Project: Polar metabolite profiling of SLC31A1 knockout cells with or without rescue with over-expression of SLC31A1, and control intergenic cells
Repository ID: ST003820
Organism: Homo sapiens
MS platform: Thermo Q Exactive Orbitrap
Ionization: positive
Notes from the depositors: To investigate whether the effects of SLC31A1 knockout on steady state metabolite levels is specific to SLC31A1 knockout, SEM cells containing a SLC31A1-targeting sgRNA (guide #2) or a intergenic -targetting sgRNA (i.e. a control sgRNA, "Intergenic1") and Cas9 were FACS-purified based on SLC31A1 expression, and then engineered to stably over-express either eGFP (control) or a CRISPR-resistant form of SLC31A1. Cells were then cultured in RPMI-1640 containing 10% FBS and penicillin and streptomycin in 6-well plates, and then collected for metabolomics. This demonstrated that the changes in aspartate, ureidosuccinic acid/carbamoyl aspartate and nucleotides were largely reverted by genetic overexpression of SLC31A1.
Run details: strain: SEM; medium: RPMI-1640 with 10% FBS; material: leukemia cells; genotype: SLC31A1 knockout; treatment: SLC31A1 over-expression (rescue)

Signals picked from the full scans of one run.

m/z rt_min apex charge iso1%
113.071 3.64 5.1e7 1 6
232.154 3.64 2.6e7 1 12
145.072 3.64 1.5e7 1 4
85.076 3.67 7.5e6 - -
116.045 3.67 4.0e6 - -
95.060 3.69 4.5e6 1 6
118.123 3.72 1.8e7 1 7
466.908 3.72 1.2e7 1 15
450.934 3.75 2.0e7 1 16
99.055 3.77 3.3e7 1 5
170.081 3.77 1.6e7 1 9
171.076 3.77 6.8e6 1 8
143.081 3.80 4.3e7 1 7
125.071 3.80 7.6e6 1 7
127.050 3.88 6.6e6 1 6
121.040 3.88 5.2e6 1 8
139.050 3.88 4.1e6 - -
481.048 3.96 3.9e6 1 19
150.112 4.01 6.9e6 1 7
196.064 4.01 5.1e6 1 7
98.071 4.09 4.4e6 - -
99.055 4.12 1.5e7 1 6
255.043 4.12 4.4e6 - -
445.978 4.14 4.6e7 1 16
81.045 4.17 1.1e7 1 4
243.243 4.25 4.0e6 1 16
157.061 4.28 5.4e6 1 6
143.081 4.36 2.4e7 1 7
287.233 4.38 7.7e6 1 14
255.043 4.38 5.0e6 - -
337.031 4.38 4.5e6 - -
136.062 4.41 3.3e7 1 5
159.076 4.43 5.3e6 1 7
114.066 4.59 4.0e7 1 4
117.085 4.62 2.5e7 1 4
129.066 4.65 2.9e7 1 6
111.055 4.65 7.0e6 1 7
273.217 4.65 4.9e6 1 15
809.979 4.75 5.2e6 1 36
88.076 4.88 4.8e6 1 4
